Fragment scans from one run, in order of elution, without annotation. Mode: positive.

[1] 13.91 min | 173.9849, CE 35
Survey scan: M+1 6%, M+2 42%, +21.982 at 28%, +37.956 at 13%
48.0159=56%, 50.1516=59%, 50.5517=66%, 53.9276=60%, 54.3731=55%, 58.3187=56%, 61.5735=66%, 70.7450=65%, 84.8490=80%, 96.2529=59%, 103.6982=56%, 107.5885=65%, 127.2353=56%, 128.9792=57%, 149.6037=83%, 149.6153=100%, 149.6267=60%, 149.6365=78%

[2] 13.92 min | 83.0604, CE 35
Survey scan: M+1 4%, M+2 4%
42.0337=100%

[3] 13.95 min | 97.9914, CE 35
43.0177=67%, 56.0493=100%, 56.9647=87%, 70.0649=90%

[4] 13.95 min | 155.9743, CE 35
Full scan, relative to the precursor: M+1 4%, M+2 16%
56.9646=100%, 58.0649=88%, 95.0854=40%, 98.9750=83%, 102.0915=29%, 116.9856=51%, 122.8386=27%, 134.9956=40%

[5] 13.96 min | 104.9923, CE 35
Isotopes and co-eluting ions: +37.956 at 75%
64.0155=100%, 78.0585=26%, 95.0488=47%, 97.0310=30%

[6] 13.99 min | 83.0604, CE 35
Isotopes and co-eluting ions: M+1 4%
42.0337=100%

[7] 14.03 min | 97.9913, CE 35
42.0337=70%, 51.9467=39%, 56.0493=100%, 56.9646=43%, 81.0443=46%

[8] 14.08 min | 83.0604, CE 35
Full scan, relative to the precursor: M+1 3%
42.0337=100%

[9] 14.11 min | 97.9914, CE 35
42.0338=100%, 56.0493=79%, 70.0648=65%

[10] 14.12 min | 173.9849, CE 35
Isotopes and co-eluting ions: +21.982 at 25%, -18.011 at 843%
62.3014=93%, 90.3731=83%, 105.5694=84%, 125.9249=88%, 126.2770=90%, 138.8575=100%, 154.8376=97%

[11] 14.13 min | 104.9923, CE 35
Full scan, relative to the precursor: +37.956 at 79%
64.0156=68%, 87.8871=38%, 95.0488=100%, 100.9837=36%

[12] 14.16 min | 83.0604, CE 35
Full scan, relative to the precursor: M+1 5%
42.0337=100%

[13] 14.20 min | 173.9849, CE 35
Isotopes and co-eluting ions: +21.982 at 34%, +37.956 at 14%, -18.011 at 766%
50.7256=90%, 51.2065=74%, 54.3385=68%, 59.8487=76%, 61.8558=76%, 68.6557=75%, 88.2764=72%, 91.1361=80%, 94.8967=78%, 100.7731=67%, 117.2167=71%, 118.5596=100%

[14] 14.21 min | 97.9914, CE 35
42.0337=95%, 53.9778=67%, 56.0493=92%, 56.9646=100%, 64.9711=61%, 81.0445=64%, 84.9316=57%, 87.9976=72%

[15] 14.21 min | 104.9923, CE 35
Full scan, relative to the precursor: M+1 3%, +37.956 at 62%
51.9320=35%, 64.0156=71%, 77.0384=39%, 95.0489=100%

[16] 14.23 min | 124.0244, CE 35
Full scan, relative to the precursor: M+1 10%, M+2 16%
42.0337=100%, 83.0601=59%

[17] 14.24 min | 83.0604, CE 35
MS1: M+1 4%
42.0337=100%

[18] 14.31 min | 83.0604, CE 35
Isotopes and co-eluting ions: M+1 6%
42.0337=100%

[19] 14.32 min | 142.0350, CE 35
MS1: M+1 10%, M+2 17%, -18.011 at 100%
44.0494=30%, 59.9300=100%, 118.9671=31%, 137.8621=14%

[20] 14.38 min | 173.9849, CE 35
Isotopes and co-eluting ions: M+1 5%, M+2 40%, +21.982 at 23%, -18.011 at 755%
44.9669=66%, 46.8769=68%, 47.4528=77%, 50.7249=100%, 68.2475=84%, 68.4011=87%, 103.1337=95%, 107.2452=67%, 167.5656=76%

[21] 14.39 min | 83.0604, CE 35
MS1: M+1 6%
42.0337=100%

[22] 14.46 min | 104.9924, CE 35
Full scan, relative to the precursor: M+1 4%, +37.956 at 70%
51.0043=26%, 64.0155=90%, 77.0383=33%, 95.0488=100%

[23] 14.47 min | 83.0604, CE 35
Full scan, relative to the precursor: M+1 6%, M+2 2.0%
42.0337=100%

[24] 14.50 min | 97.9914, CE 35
56.0493=93%, 56.9646=100%, 57.0444=100%, 58.9443=96%, 70.0649=97%, 81.0446=91%

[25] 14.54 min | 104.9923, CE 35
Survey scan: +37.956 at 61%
64.0156=100%, 65.8835=47%, 77.0385=63%, 89.0562=46%, 95.0489=86%

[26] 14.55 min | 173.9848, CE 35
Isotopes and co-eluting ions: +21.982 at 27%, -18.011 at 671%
44.3358=71%, 47.7775=68%, 58.7472=66%, 60.7259=66%, 66.3561=62%, 73.7967=61%, 83.7578=59%, 84.6582=66%, 97.8895=66%, 112.7175=62%, 120.1998=59%, 144.7438=67%, 149.5930=62%, 149.6041=74%, 149.6165=100%, 149.6272=78%, 149.6366=61%

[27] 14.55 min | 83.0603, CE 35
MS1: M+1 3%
42.0337=100%

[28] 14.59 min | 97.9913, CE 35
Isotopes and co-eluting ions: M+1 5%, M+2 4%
43.0176=59%, 56.0493=100%

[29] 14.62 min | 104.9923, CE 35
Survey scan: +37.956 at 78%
49.9937=39%, 64.0156=93%, 70.8952=44%, 95.0491=100%

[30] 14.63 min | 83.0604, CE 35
42.0337=100%

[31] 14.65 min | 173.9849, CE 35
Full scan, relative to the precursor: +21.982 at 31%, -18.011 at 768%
47.2290=44%, 48.6477=40%, 54.4865=45%, 69.9318=47%, 83.2548=42%, 111.3855=41%, 129.5545=54%, 134.1132=43%, 149.5941=44%, 149.6055=49%, 149.6184=100%, 149.6281=43%, 152.4053=47%, 156.8490=46%

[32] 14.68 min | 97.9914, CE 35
42.0337=88%, 56.0493=100%, 56.9645=71%, 68.9781=57%, 71.0801=55%, 78.0465=75%

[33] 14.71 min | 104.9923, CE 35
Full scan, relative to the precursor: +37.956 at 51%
59.0864=29%, 64.0156=100%, 95.0489=80%

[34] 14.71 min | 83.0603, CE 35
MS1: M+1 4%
42.0337=100%

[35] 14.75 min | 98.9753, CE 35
41.2793=22%, 43.0177=100%, 44.8510=21%, 50.3964=24%, 52.6990=22%, 55.7755=21%, 62.1425=22%, 66.8316=21%

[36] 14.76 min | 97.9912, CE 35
42.0337=89%, 56.0493=100%

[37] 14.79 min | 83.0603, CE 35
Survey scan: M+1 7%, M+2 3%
42.0337=100%

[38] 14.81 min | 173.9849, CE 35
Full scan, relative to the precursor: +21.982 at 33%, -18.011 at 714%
42.1650=38%, 47.4349=37%, 50.7250=100%, 57.5165=37%, 57.8455=36%, 78.9152=46%, 80.6837=39%, 139.8481=36%

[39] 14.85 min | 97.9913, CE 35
42.0338=70%, 56.0493=100%, 57.0445=59%

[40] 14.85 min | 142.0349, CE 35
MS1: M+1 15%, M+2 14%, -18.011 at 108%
44.0494=30%, 59.9300=100%, 118.9670=45%

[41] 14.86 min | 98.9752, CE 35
43.0177=100%, 93.0507=19%

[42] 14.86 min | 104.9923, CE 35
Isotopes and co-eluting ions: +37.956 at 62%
50.9775=34%, 64.0155=100%, 66.0451=36%, 70.9703=38%, 77.0384=61%, 90.0470=36%, 95.0489=86%

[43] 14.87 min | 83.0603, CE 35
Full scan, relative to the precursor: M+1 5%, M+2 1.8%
42.0337=100%

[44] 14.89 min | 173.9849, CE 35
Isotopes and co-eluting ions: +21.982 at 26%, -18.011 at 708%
53.0547=100%, 67.0116=98%, 97.0646=98%, 111.8551=97%

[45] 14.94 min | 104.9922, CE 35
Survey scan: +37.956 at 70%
43.9572=36%, 45.9100=36%, 64.0156=99%, 77.0385=42%, 83.0912=39%, 95.0490=100%

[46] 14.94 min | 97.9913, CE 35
42.0337=58%, 56.0493=100%

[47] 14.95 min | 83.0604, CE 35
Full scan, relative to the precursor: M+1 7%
42.0337=100%

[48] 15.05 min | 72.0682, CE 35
42.0337=100%, 43.0415=36%, 44.0493=13%, 44.4280=3%, 47.6163=2%, 50.7255=3%, 55.0540=84%, 56.0493=14%, 57.0571=56%, 70.0728=2%, 72.0680=10%

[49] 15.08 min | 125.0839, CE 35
42.0337=100%, 43.0370=40%

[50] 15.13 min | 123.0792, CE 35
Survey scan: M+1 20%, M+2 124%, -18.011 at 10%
42.0337=100%, 49.7717=11%, 49.9860=9%, 50.2647=10%, 55.2867=9%, 60.6352=10%, 68.8310=10%, 68.8338=10%, 70.3441=10%, 71.4594=9%, 85.6046=11%

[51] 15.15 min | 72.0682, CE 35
42.0337=100%, 43.0178=4%, 43.0415=31%, 44.0493=24%, 53.0384=4%, 53.7473=2%, 55.0540=97%, 55.9791=2%, 56.0493=18%, 57.0571=76%

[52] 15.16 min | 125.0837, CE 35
42.0337=100%, 43.0307=9%, 43.0370=43%, 55.9571=3%, 103.9867=2%, 113.1001=2%, 125.0842=4%

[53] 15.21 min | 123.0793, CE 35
41.0259=13%, 42.0337=100%, 81.0700=2%, 82.0522=14%, 123.0787=8%

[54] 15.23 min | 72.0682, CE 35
42.0337=100%, 43.0177=3%, 43.0415=32%, 44.0493=25%, 44.1742=2%, 50.7244=3%, 50.7257=5%, 52.5604=2%, 53.0384=3%, 55.0176=2%, 55.0540=99%, 56.0492=20%, 57.0571=76%, 62.2115=2%, 66.1946=2%

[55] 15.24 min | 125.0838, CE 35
42.0337=100%, 43.0307=5%, 43.0370=39%, 70.9386=2%, 83.0603=2%

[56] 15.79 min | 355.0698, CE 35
55.0859=96%, 87.9957=99%, 109.0453=89%, 127.1527=96%, 203.1954=99%, 242.0135=100%

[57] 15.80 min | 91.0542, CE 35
46.0499=38%, 50.7253=100%, 52.3439=38%, 53.7906=39%, 56.7708=40%, 57.2048=34%, 57.3271=36%, 59.1249=36%, 72.1811=40%, 77.2650=34%, 77.4930=32%, 77.8429=41%, 84.8922=33%, 89.2402=35%

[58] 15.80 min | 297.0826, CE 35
49.8601=49%, 60.1261=44%, 60.2884=48%, 68.8301=50%, 72.4948=41%, 81.6808=47%, 85.7119=54%, 90.0747=44%, 110.3632=46%, 125.8128=44%, 149.5943=79%, 149.6024=56%, 149.6105=100%, 149.6185=92%, 149.6263=86%, 149.6346=75%, 230.6171=43%

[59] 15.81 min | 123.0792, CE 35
46.6074=100%, 50.7256=96%, 51.3925=71%, 52.5057=74%, 57.1039=73%, 59.6962=84%, 63.3695=84%, 79.1123=87%, 90.6900=88%, 97.1064=86%, 98.0491=97%, 100.4021=79%

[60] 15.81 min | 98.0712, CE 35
42.1576=79%, 42.2869=86%, 45.7144=93%, 48.5969=88%, 50.5799=88%, 52.2893=93%, 54.5369=84%, 60.7104=99%, 75.8239=85%, 80.4083=100%, 94.2768=89%

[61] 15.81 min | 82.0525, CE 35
45.0336=90%, 53.0798=98%, 55.0434=100%, 70.9838=86%, 77.0951=89%

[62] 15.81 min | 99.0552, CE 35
50.7251=100%, 56.0845=58%, 56.7102=59%, 65.4118=61%, 67.1847=53%, 74.0590=67%, 84.4941=57%, 86.3512=63%

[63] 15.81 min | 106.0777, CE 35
42.2764=94%, 43.7553=97%, 44.2070=89%, 48.9296=97%, 57.4657=97%, 57.6481=100%, 65.1417=84%, 70.0098=86%, 71.3560=87%, 77.7438=92%

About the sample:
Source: Homo sapiens
Mass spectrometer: Thermo Orbitrap Fusion Lumos Tribrid
Health: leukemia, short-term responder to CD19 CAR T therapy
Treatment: untreated control
Material: CAR-T cells
Method: HILIC positive mode
Run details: outcome: Short term responders
Study: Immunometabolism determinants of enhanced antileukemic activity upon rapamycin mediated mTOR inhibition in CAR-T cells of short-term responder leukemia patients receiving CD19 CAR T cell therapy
